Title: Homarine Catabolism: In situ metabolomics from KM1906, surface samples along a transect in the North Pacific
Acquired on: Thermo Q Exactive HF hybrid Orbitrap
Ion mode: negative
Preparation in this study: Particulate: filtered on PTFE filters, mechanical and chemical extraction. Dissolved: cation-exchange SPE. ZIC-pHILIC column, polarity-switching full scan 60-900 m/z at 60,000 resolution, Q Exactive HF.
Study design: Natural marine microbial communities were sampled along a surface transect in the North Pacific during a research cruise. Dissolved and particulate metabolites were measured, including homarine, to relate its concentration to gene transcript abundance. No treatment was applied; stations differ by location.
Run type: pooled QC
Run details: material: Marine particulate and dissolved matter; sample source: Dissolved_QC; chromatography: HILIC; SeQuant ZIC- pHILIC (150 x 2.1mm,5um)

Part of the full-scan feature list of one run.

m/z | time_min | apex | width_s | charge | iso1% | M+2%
118.040 | 0.73 | 4.2e4 | 6 | - | - | -
336.899 | 0.76 | 7.0e4 | 19 | - | - | -
292.192 | 0.78 | 5.4e4 | 9 | - | - | -
212.017 | 0.79 | 1.1e5 | 9 | - | - | -
95.975 | 0.79 | 1.0e5 | 79 | - | - | -
227.354 | 0.79 | 7.5e4 | 7 | - | - | -
61.036 | 0.79 | 5.2e4 | 24 | - | - | -
215.083 | 0.81 | 5.6e4 | 7 | - | - | -
283.630 | 0.81 | 5.5e4 | 9 | - | - | -
93.017 | 0.81 | 5.4e4 | 12 | - | - | -
198.023 | 0.82 | 6.0e4 | 13 | - | - | -
313.932 | 0.84 | 8.2e4 | 33 | - | - | -
115.003 | 0.84 | 6.0e4 | 19 | - | - | -
198.954 | 0.84 | 3.9e4 | 16 | - | - | -
156.943 | 0.84 | 3.5e4 | 9 | - | - | -
132.056 | 0.86 | 3.2e5 | 4 | - | - | -
65.013 | 0.86 | 2.9e5 | 6 | - | - | -
92.024 | 0.86 | 2.5e5 | 6 | - | - | -
145.051 | 0.86 | 2.5e5 | 6 | - | - | -
111.055 | 0.86 | 2.4e5 | 3 | - | - | -
68.013 | 0.86 | 2.2e5 | 5 | - | - | -
123.056 | 0.86 | 2.0e5 | 4 | - | - | -
82.029 | 0.86 | 1.9e5 | 7 | - | - | -
136.051 | 0.86 | 1.8e5 | 3 | - | - | -
81.045 | 0.86 | 1.8e5 | 6 | - | - | -
65.997 | 0.86 | 1.7e5 | 9 | - | - | -
150.067 | 0.86 | 1.6e5 | 8 | - | - | -
120.056 | 0.86 | 1.6e5 | 5 | - | - | -
121.051 | 0.86 | 1.5e5 | 5 | - | - | -
134.035 | 0.86 | 1.5e5 | 7 | - | - | -
130.040 | 0.86 | 1.1e5 | 9 | - | - | -
99.019 | 0.86 | 8.4e4 | 15 | - | - | -
96.008 | 0.86 | 5.0e4 | 11 | - | - | -
114.934 | 0.86 | 4.0e4 | 11 | - | - | -
227.349 | 0.87 | 7.8e4 | 12 | - | - | -
61.036 | 0.94 | 7.5e4 | 30 | - | - | -
337.332 | 0.94 | 6.6e4 | 8 | - | - | -
61.003 | 0.95 | 1.1e5 | 5 | - | - | -
93.017 | 0.95 | 5.4e4 | 15 | - | - | -
156.954 | 0.95 | 3.8e4 | 8 | - | - | -
102.055 | 0.97 | 1.1e5 | 75 | - | - | -
146.097 | 0.97 | 5.7e4 | 46 | - | - | -
216.922 | 0.97 | 5.0e4 | 8 | - | - | -
61.037 | 0.97 | 4.9e4 | 7 | - | - | -
195.906 | 0.98 | 5.6e4 | 18 | - | - | -
116.079 | 0.98 | 3.8e4 | 10 | - | - | -
152.035 | 1.00 | 7.5e4 | 47 | - | - | -
300.905 | 1.03 | 7.1e4 | 64 | - | - | -
63.961 | 1.03 | 5.6e4 | 24 | - | - | -
176.929 | 1.03 | 4.8e4 | 8 | - | - | -
227.345 | 1.06 | 7.2e4 | 7 | - | - | -
249.971 | 1.06 | 6.8e4 | 45 | - | - | -
62.012 | 1.06 | 6.3e4 | 28 | - | - | -
71.013 | 1.08 | 8.3e4 | 34 | - | - | -
238.128 | 1.08 | 6.0e4 | 40 | - | - | -
113.060 | 1.09 | 5.2e4 | 7 | - | - | -
145.051 | 1.11 | 3.1e5 | 5 | - | - | -
65.013 | 1.11 | 3.0e5 | 7 | - | - | -
82.040 | 1.11 | 2.7e5 | 5 | - | - | -
132.056 | 1.11 | 1.7e5 | 7 | - | - | -
82.029 | 1.11 | 1.5e5 | 7 | - | - | -
105.045 | 1.11 | 1.3e5 | 6 | - | - | -
150.067 | 1.11 | 7.6e4 | 9 | - | - | -
134.972 | 1.11 | 7.4e4 | 44 | - | - | -
99.019 | 1.11 | 6.7e4 | 18 | - | - | -
292.192 | 1.11 | 4.6e4 | 6 | - | - | -
298.914 | 1.15 | 6.0e4 | 21 | - | - | -
227.345 | 1.17 | 7.0e4 | 5 | - | - | -
172.007 | 1.17 | 5.5e4 | 27 | - | - | -
61.002 | 1.19 | 1.1e5 | 7 | - | - | -
169.098 | 1.19 | 5.8e4 | 60 | - | - | -
123.481 | 1.19 | 3.7e4 | 10 | - | - | -
211.912 | 1.20 | 2.9e5 | 13 | - | - | -
216.922 | 1.20 | 6.1e4 | 12 | - | - | -
233.924 | 1.20 | 3.9e4 | 9 | - | - | -
88.003 | 1.22 | 5.9e4 | 17 | - | - | -
111.937 | 1.22 | 4.4e4 | 9 | - | - | -
99.044 | 1.23 | 4.5e4 | 9 | - | - | -
132.056 | 1.25 | 2.8e5 | 4 | - | - | -
292.892 | 1.25 | 7.4e4 | 47 | - | - | -
107.024 | 1.25 | 6.1e4 | 9 | - | - | -
164.035 | 1.25 | 6.0e4 | 9 | - | - | -
336.899 | 1.28 | 8.6e4 | 28 | - | - | -
138.066 | 1.31 | 6.3e4 | 6 | - | - | -
212.235 | 1.33 | 2.4e5 | 13 | - | - | -
90.970 | 1.33 | 4.4e4 | 11 | - | - | -
292.192 | 1.33 | 4.1e4 | 6 | - | - | -
61.037 | 1.36 | 5.0e4 | 10 | - | - | -
283.630 | 1.38 | 5.1e4 | 10 | - | - | -
61.011 | 1.41 | 3.8e4 | 10 | - | - | -
165.040 | 1.46 | 1.4e5 | 8 | - | - | -
174.954 | 1.46 | 1.3e5 | 38 | - | - | -
93.019 | 1.46 | 1.3e5 | 7 | - | - | -
435.959 | 1.46 | 6.6e4 | 6 | - | - | -
93.017 | 1.46 | 5.6e4 | 15 | - | - | -
227.202 | 1.47 | 8.3e4 | 9 | - | - | -
194.940 | 1.49 | 2.8e5 | 92 | - | - | -
310.903 | 1.49 | 1.5e5 | 25 | - | - | -
61.002 | 1.49 | 1.4e5 | 7 | - | - | -
239.068 | 1.49 | 1.1e5 | 5 | - | - | -
168.050 | 1.49 | 8.8e4 | 10 | - | - | -
87.008 | 1.49 | 6.8e4 | 8 | - | - | -
251.096 | 1.50 | 1.9e5 | 5 | - | - | -
216.922 | 1.50 | 6.5e4 | 5 | - | - | -
82.029 | 1.54 | 3.3e5 | 6 | - | - | -
68.013 | 1.54 | 3.2e5 | 6 | - | - | -
120.056 | 1.54 | 3.0e5 | 9 | - | - | -
86.024 | 1.54 | 2.7e5 | 6 | - | - | -
150.067 | 1.54 | 2.6e5 | 8 | - | - | -
212.241 | 1.54 | 2.6e5 | 4 | - | - | -
121.051 | 1.54 | 2.4e5 | 8 | - | - | -
111.019 | 1.54 | 1.5e5 | 3 | - | - | -
168.989 | 1.54 | 1.2e5 | 4 | - | - | -
114.019 | 1.54 | 9.8e4 | 10 | - | - | -
122.071 | 1.54 | 9.5e4 | 59 | - | - | -
63.961 | 1.57 | 1.4e5 | 6 | - | - | -
255.026 | 1.60 | 3.1e5 | 6 | - | - | -
146.097 | 1.61 | 3.2e5 | 8 | - | - | -
194.082 | 1.61 | 2.4e5 | 5 | - | - | -
235.954 | 1.61 | 2.4e5 | 23 | - | - | -
249.977 | 1.61 | 2.1e5 | 7 | - | - | -
211.787 | 1.61 | 2.0e5 | 6 | - | - | -
283.638 | 1.63 | 2.4e5 | 11 | - | - | -
235.122 | 1.63 | 2.3e5 | 111 | - | - | -
256.237 | 1.63 | 2.1e5 | 29 | - | - | -
64.000 | 1.63 | 1.7e5 | 26 | - | - | -
91.980 | 1.63 | 1.5e5 | 14 | - | - | -
64.969 | 1.64 | 2.1e5 | 7 | - | - | -
149.009 | 1.69 | 2.2e5 | 7 | - | - | -
102.055 | 1.69 | 1.3e5 | 19 | - | - | -
253.145 | 1.70 | 2.2e5 | 6 | - | - | -
166.040 | 1.72 | 1.7e5 | 6 | - | - | -
82.040 | 1.73 | 2.3e5 | 8 | - | - | -
86.024 | 1.73 | 1.8e5 | 5 | - | - | -
95.975 | 1.73 | 9.8e4 | 24 | - | - | -
336.328 | 1.75 | 1.4e5 | 9 | - | - | -
228.932 | 1.77 | 9.4e4 | 21 | - | - | -
202.108 | 1.77 | 9.3e4 | 4 | - | - | -
221.082 | 1.78 | 2.7e5 | 6 | - | - | -
183.004 | 1.80 | 2.7e5 | 6 | - | - | -
177.092 | 1.80 | 2.4e5 | 6 | - | - | -
199.134 | 1.80 | 1.7e5 | 10 | - | - | -
227.002 | 1.80 | 1.2e5 | 6 | - | - | -
227.129 | 1.80 | 9.1e4 | 16 | - | - | -
89.042 | 1.80 | 8.1e4 | 9 | - | - | -
112.998 | 1.80 | 6.4e4 | 10 | - | - | -
173.957 | 1.81 | 1.6e5 | 26 | - | - | -
310.903 | 1.81 | 1.4e5 | 19 | - | - | -
170.028 | 1.83 | 1.9e5 | 7 | - | - | -
212.018 | 1.83 | 1.7e5 | 30 | - | - | -
125.060 | 1.83 | 9.6e4 | 15 | - | - | -
211.097 | 1.83 | 7.1e4 | 6 | - | - | -
169.123 | 1.84 | 1.9e5 | 14 | - | - | -
145.123 | 1.84 | 1.7e5 | 10 | - | - | -
215.083 | 1.84 | 6.0e4 | 15 | - | - | -
212.134 | 1.86 | 1.0e5 | 5 | - | - | -
107.049 | 1.86 | 8.3e4 | 9 | - | - | -
78.966 | 1.86 | 8.0e4 | 19 | - | - | -
141.091 | 1.86 | 7.8e4 | 12 | - | - | -
300.905 | 1.86 | 6.5e4 | 14 | - | - | -
215.165 | 1.87 | 1.2e5 | 13 | - | - | -
167.107 | 1.87 | 9.2e4 | 21 | - | - | -
168.050 | 1.87 | 7.8e4 | 17 | - | - | -
163.076 | 1.89 | 1.1e5 | 7 | - | - | -
105.045 | 1.89 | 9.4e4 | 7 | - | - | -
171.066 | 1.89 | 9.1e4 | 9 | - | - | -
300.171 | 1.89 | 9.0e4 | 6 | - | - | -
61.001 | 1.90 | 2.3e5 | 8 | - | - | -
211.912 | 1.90 | 2.2e5 | 9 | - | - | -
225.008 | 1.90 | 1.6e5 | 6 | - | - | -
212.240 | 1.90 | 1.5e5 | 6 | - | - | -
281.249 | 1.90 | 1.1e5 | 13 | - | - | -
249.970 | 1.90 | 6.6e4 | 15 | - | - | -
87.008 | 1.90 | 4.7e4 | 9 | - | - | -
188.939 | 1.92 | 1.0e5 | 23 | - | - | -
117.018 | 1.92 | 7.7e4 | 19 | - | - | -
238.051 | 1.92 | 6.2e4 | 6 | - | - | -
169.098 | 1.92 | 6.0e4 | 13 | - | - | -
185.118 | 1.93 | 2.3e5 | 13 | - | - | -
71.013 | 1.93 | 5.9e4 | 24 | - | - | -
152.035 | 1.95 | 1.9e5 | 7 | - | - | -
109.941 | 1.95 | 9.5e4 | 16 | - | - | -
217.017 | 1.95 | 8.9e4 | 5 | - | - | -
122.967 | 1.95 | 8.2e4 | 22 | - | - | -
144.975 | 1.95 | 7.6e4 | 21 | - | - | -
61.970 | 1.95 | 5.6e4 | 6 | - | - | -
120.045 | 1.95 | 5.4e4 | 7 | - | - | -
296.143 | 1.96 | 6.4e4 | 10 | - | - | -
114.019 | 1.96 | 5.0e4 | 6 | - | - | -
146.024 | 1.98 | 1.4e5 | 12 | - | - | -
111.044 | 1.98 | 7.7e4 | 13 | - | - | -
185.027 | 1.98 | 5.9e4 | 6 | - | - | -
164.035 | 1.98 | 5.4e4 | 8 | - | - | -
234.965 | 2.00 | 2.2e5 | 6 | - | - | -
201.113 | 2.00 | 1.6e5 | 8 | - | - | -
227.002 | 2.00 | 1.5e5 | 7 | - | - | -
155.107 | 2.00 | 1.2e5 | 10 | - | - | -
313.932 | 2.00 | 7.5e4 | 7 | - | - | -
148.070 | 2.01 | 3.3e5 | 8 | 1 | 20 | 20
180.030 | 2.01 | 1.2e5 | 10 | - | - | -
239.035 | 2.01 | 9.9e4 | 9 | - | - | -
155.946 | 2.01 | 7.4e4 | 17 | - | - | -
166.957 | 2.01 | 6.3e4 | 16 | - | - | -
156.996 | 2.01 | 3.4e4 | 9 | - | - | -
145.086 | 2.03 | 1.9e5 | 6 | - | - | -
242.177 | 2.03 | 1.8e5 | 6 | - | - | -
112.985 | 2.03 | 1.2e5 | 6 | - | - | -
207.012 | 2.03 | 8.6e4 | 4 | - | - | -
292.892 | 2.03 | 5.2e4 | 5 | - | - | -
90.970 | 2.03 | 3.9e4 | 8 | - | - | -
150.049 | 2.04 | 1.0e5 | 5 | - | - | -
80.916 | 2.04 | 4.9e4 | 10 | - | - | -
205.026 | 2.04 | 3.9e4 | 5 | - | - | -
173.118 | 2.06 | 1.9e5 | 6 | - | - | -
97.028 | 2.06 | 6.6e4 | 10 | - | - | -
112.039 | 2.06 | 4.9e4 | 7 | - | - | -
184.991 | 2.07 | 1.5e5 | 6 | - | - | -
230.013 | 2.07 | 1.3e5 | 6 | - | - | -
284.268 | 2.09 | 8.3e4 | 36 | - | - | -
101.023 | 2.09 | 7.8e4 | 6 | - | - | -
117.928 | 2.09 | 5.6e4 | 4 | - | - | -
88.003 | 2.09 | 5.1e4 | 7 | - | - | -
134.035 | 2.10 | 1.0e5 | 9 | - | - | -
81.045 | 2.10 | 7.4e4 | 8 | - | - | -
61.036 | 2.10 | 6.8e4 | 24 | - | - | -
136.050 | 2.10 | 5.8e4 | 7 | - | - | -
121.051 | 2.10 | 4.9e4 | 8 | - | - | -
373.974 | 2.12 | 1.2e5 | 6 | - | - | -
242.049 | 2.12 | 1.2e5 | 6 | - | - | -
374.970 | 2.12 | 9.5e4 | 6 | - | - | -
155.071 | 2.12 | 8.9e4 | 21 | - | - | -
107.035 | 2.13 | 3.1e5 | 13 | - | - | -
220.989 | 2.13 | 2.1e5 | 8 | - | - | -
82.029 | 2.13 | 1.3e5 | 10 | - | - | -
227.323 | 2.13 | 1.2e5 | 32 | - | - | -
65.997 | 2.13 | 9.0e4 | 6 | - | - | -
99.044 | 2.13 | 8.6e4 | 13 | - | - | -
100.039 | 2.13 | 7.3e4 | 17 | - | - | -
227.202 | 2.13 | 6.9e4 | 30 | - | - | -
146.097 | 2.13 | 6.3e4 | 11 | - | - | -
123.552 | 2.13 | 4.0e4 | 5 | - | - | -
450.951 | 2.15 | 1.8e5 | 6 | - | - | -
155.988 | 2.15 | 1.7e5 | 6 | - | - | -
457.075 | 2.15 | 1.7e5 | 5 | - | - | -
79.956 | 2.15 | 1.2e5 | 6 | - | - | -
163.076 | 2.15 | 7.8e4 | 9 | - | - | -
166.014 | 2.16 | 2.9e5 | 6 | - | - | -
239.001 | 2.16 | 1.8e5 | 10 | - | - | -
154.087 | 2.16 | 1.7e5 | 11 | - | - | -
187.134 | 2.16 | 1.6e5 | 7 | - | - | -
174.108 | 2.16 | 1.2e5 | 5 | - | - | -
197.082 | 2.16 | 8.9e4 | 19 | - | - | -
168.030 | 2.16 | 8.4e4 | 4 | - | - | -
193.050 | 2.18 | 2.2e5 | 5 | - | - | -
129.055 | 2.18 | 2.0e5 | 7 | - | - | -
151.039 | 2.18 | 1.8e5 | 12 | - | - | -
141.091 | 2.18 | 1.3e5 | 8 | - | - | -
260.982 | 2.18 | 1.3e5 | 10 | - | - | -
195.082 | 2.18 | 9.2e4 | 5 | - | - | -
282.990 | 2.18 | 7.6e4 | 6 | - | - | -
157.012 | 2.18 | 6.9e4 | 58 | - | - | -
149.060 | 2.19 | 2.4e5 | 6 | - | - | -
212.236 | 2.19 | 2.2e5 | 13 | - | - | -
237.077 | 2.19 | 1.7e5 | 5 | - | - | -
96.959 | 2.19 | 1.5e5 | 12 | - | - | -
149.000 | 2.19 | 1.1e5 | 4 | - | - | -
172.991 | 2.19 | 1.1e5 | 5 | - | - | -
135.970 | 2.19 | 1.0e5 | 29 | - | - | -
93.000 | 2.21 | 2.7e5 | 5 | - | - | -
164.035 | 2.23 | 3.3e5 | 4 | - | - | -
225.161 | 2.23 | 2.5e5 | 6 | - | - | -
131.071 | 2.23 | 2.4e5 | 4 | - | - | -
187.097 | 2.23 | 2.4e5 | 5 | - | - | -
144.045 | 2.23 | 2.3e5 | 5 | - | - | -
199.097 | 2.23 | 2.2e5 | 11 | - | - | -
152.035 | 2.23 | 2.1e5 | 10 | - | - | -
222.056 | 2.23 | 1.9e5 | 4 | - | - | -
166.081 | 2.23 | 1.5e5 | 6 | - | - | -
120.045 | 2.23 | 1.4e5 | 6 | - | - | -
237.067 | 2.23 | 1.4e5 | 8 | - | - | -
189.113 | 2.23 | 1.1e5 | 6 | - | - | -
185.990 | 2.23 | 1.1e5 | 4 | - | - | -
87.008 | 2.23 | 9.8e4 | 17 | - | - | -
436.935 | 2.23 | 8.4e4 | 4 | - | - | -
269.943 | 2.23 | 8.1e4 | 5 | - | - | -
108.045 | 2.23 | 7.0e4 | 6 | - | - | -
159.102 | 2.24 | 3.1e5 | 5 | - | - | -
224.035 | 2.24 | 2.5e5 | 4 | - | - | -
223.954 | 2.24 | 2.5e5 | 6 | - | - | -
149.024 | 2.24 | 2.3e5 | 6 | - | - | -
358.958 | 2.24 | 1.9e5 | 5 | - | - | -
213.023 | 2.24 | 1.7e5 | 4 | - | - | -
189.019 | 2.24 | 1.4e5 | 6 | - | - | -
145.040 | 2.24 | 1.3e5 | 5 | - | - | -
127.076 | 2.24 | 1.2e5 | 5 | - | - | -
240.031 | 2.24 | 1.2e5 | 5 | - | - | -
163.040 | 2.24 | 1.1e5 | 7 | - | - | -
192.030 | 2.24 | 9.0e4 | 6 | - | - | -
117.045 | 2.24 | 8.8e4 | 6 | - | - | -
113.060 | 2.24 | 7.9e4 | 20 | - | - | -
125.060 | 2.24 | 7.1e4 | 6 | - | - | -
215.093 | 2.24 | 6.1e4 | 9 | - | - | -
188.093 | 2.24 | 5.8e4 | 9 | - | - | -
123.507 | 2.24 | 4.2e4 | 5 | - | - | -
98.024 | 2.26 | 1.7e5 | 8 | - | - | -
122.071 | 2.26 | 1.2e5 | 7 | - | - | -
71.013 | 2.26 | 7.0e4 | 76 | - | - | -
241.145 | 2.27 | 1.8e5 | 6 | - | - | -
146.024 | 2.29 | 7.1e4 | 22 | - | - | -
117.928 | 2.30 | 6.6e4 | 28 | - | - | -
228.932 | 2.32 | 1.2e5 | 26 | - | - | -
300.905 | 2.32 | 8.2e4 | 35 | - | - | -
90.970 | 2.32 | 7.9e4 | 40 | - | - | -
61.002 | 2.33 | 2.3e5 | 5 | - | - | -
137.035 | 2.33 | 4.3e4 | 8 | - | - | -
332.885 | 2.33 | 4.1e4 | 4 | - | - | -
156.943 | 2.35 | 8.9e4 | 17 | - | - | -
176.929 | 2.35 | 5.5e4 | 9 | - | - | -
117.018 | 2.35 | 4.7e4 | 5 | - | - | -
113.023 | 2.36 | 3.7e4 | 6 | - | - | -
61.027 | 2.38 | 4.7e4 | 9 | - | - | -
95.975 | 2.39 | 9.7e4 | 55 | - | - | -
162.960 | 2.41 | 1.8e5 | 31 | - | - | -
134.972 | 2.41 | 9.6e4 | 25 | - | - | -
61.036 | 2.41 | 6.4e4 | 8 | - | - | -
227.202 | 2.41 | 6.2e4 | 10 | - | - | -
159.079 | 2.41 | 4.9e4 | 14 | - | - | -
173.957 | 2.43 | 2.6e5 | 164 | - | - | -
216.922 | 2.43 | 7.6e4 | 68 | - | - | -
105.045 | 2.44 | 2.9e5 | 8 | - | - | -
120.056 | 2.44 | 2.8e5 | 4 | - | - | -
130.040 | 2.44 | 2.7e5 | 7 | - | - | -
123.056 | 2.44 | 2.6e5 | 6 | - | - | -
134.035 | 2.44 | 2.6e5 | 5 | - | - | -
157.051 | 2.44 | 2.5e5 | 8 | - | - | -
136.051 | 2.44 | 2.2e5 | 7 | - | - | -
171.067 | 2.44 | 2.2e5 | 7 | - | - | -
148.051 | 2.44 | 2.2e5 | 4 | - | - | -
150.067 | 2.44 | 2.0e5 | 7 | - | - | -
111.055 | 2.44 | 1.5e5 | 8 | - | - | -
110.035 | 2.44 | 1.4e5 | 8 | - | - | -
65.997 | 2.44 | 1.3e5 | 8 | - | - | -
81.045 | 2.44 | 1.1e5 | 25 | - | - | -
137.035 | 2.44 | 8.5e4 | 27 | - | - | -
96.008 | 2.44 | 6.8e4 | 33 | - | - | -
100.039 | 2.44 | 6.6e4 | 35 | - | - | -
233.924 | 2.44 | 5.6e4 | 16 | - | - | -
211.067 | 2.44 | 4.9e4 | 14 | - | - | -
146.097 | 2.44 | 4.3e4 | 7 | - | - | -
114.935 | 2.46 | 1.7e5 | 3 | - | - | -
188.939 | 2.46 | 1.3e5 | 48 | - | - | -
144.975 | 2.46 | 8.3e4 | 17 | - | - | -
122.071 | 2.46 | 4.3e4 | 13 | - | - | -
174.954 | 2.47 | 1.8e5 | 61 | - | - | -
227.058 | 2.47 | 1.0e5 | 25 | - | - | -
206.047 | 2.47 | 1.0e5 | 16 | - | - | -
155.946 | 2.47 | 9.7e4 | 30 | - | - | -
112.998 | 2.47 | 5.4e4 | 8 | - | - | -
211.912 | 2.49 | 3.1e5 | 12 | - | - | -
212.240 | 2.49 | 1.2e5 | 18 | - | - | -
227.318 | 2.49 | 8.4e4 | 10 | - | - | -
61.970 | 2.49 | 7.8e4 | 9 | - | - | -
109.941 | 2.49 | 7.7e4 | 20 | - | - | -
212.236 | 2.50 | 2.1e5 | 10 | - | - | -
298.914 | 2.50 | 6.4e4 | 9 | - | - | -
187.097 | 2.50 | 4.6e4 | 6 | - | - | -
116.934 | 2.52 | 2.4e5 | 11 | - | - | -
234.933 | 2.52 | 1.3e5 | 91 | - | - | -
122.967 | 2.52 | 1.2e5 | 33 | - | - | -
125.899 | 2.52 | 7.6e4 | 12 | - | - | -
169.098 | 2.52 | 6.6e4 | 62 | - | - | -
123.508 | 2.52 | 3.1e4 | 8 | - | - | -
339.905 | 2.54 | 3.2e5 | 8 | - | - | -
123.901 | 2.54 | 2.5e5 | 11 | - | - | -
139.022 | 2.54 | 1.0e5 | 17 | - | - | -
107.933 | 2.54 | 7.9e4 | 15 | - | - | -
215.083 | 2.54 | 4.8e4 | 11 | - | - | -
105.935 | 2.55 | 2.0e5 | 13 | - | - | -
312.171 | 2.55 | 6.9e4 | 41 | - | - | -
176.929 | 2.57 | 5.6e4 | 6 | - | - | -
174.962 | 2.57 | 5.6e4 | 16 | - | - | -
63.961 | 2.58 | 5.1e4 | 19 | - | - | -
354.867 | 2.58 | 3.9e4 | 8 | - | - | -
292.193 | 2.58 | 3.7e4 | 6 | - | - | -
156.954 | 2.61 | 7.0e4 | 57 | - | - | -
99.044 | 2.61 | 5.3e4 | 40 | - | - | -
136.040 | 2.61 | 4.9e4 | 6 | - | - | -
228.051 | 2.63 | 5.4e4 | 4 | - | - | -
330.963 | 2.64 | 8.0e4 | 13 | - | - | -
127.039 | 2.66 | 5.6e4 | 8 | - | - | -
125.899 | 2.66 | 5.5e4 | 9 | - | - | -
93.996 | 2.66 | 3.7e4 | 6 | - | - | -
332.885 | 2.68 | 5.6e4 | 23 | - | - | -
61.001 | 2.69 | 2.5e5 | 18 | - | - | -
211.912 | 2.69 | 2.3e5 | 17 | - | - | -
212.018 | 2.69 | 1.1e5 | 22 | - | - | -
168.050 | 2.69 | 7.4e4 | 112 | - | - | -
123.044 | 2.69 | 5.0e4 | 6 | - | - | -
358.881 | 2.71 | 5.8e4 | 33 | - | - | -
233.924 | 2.71 | 5.8e4 | 14 | - | - | -
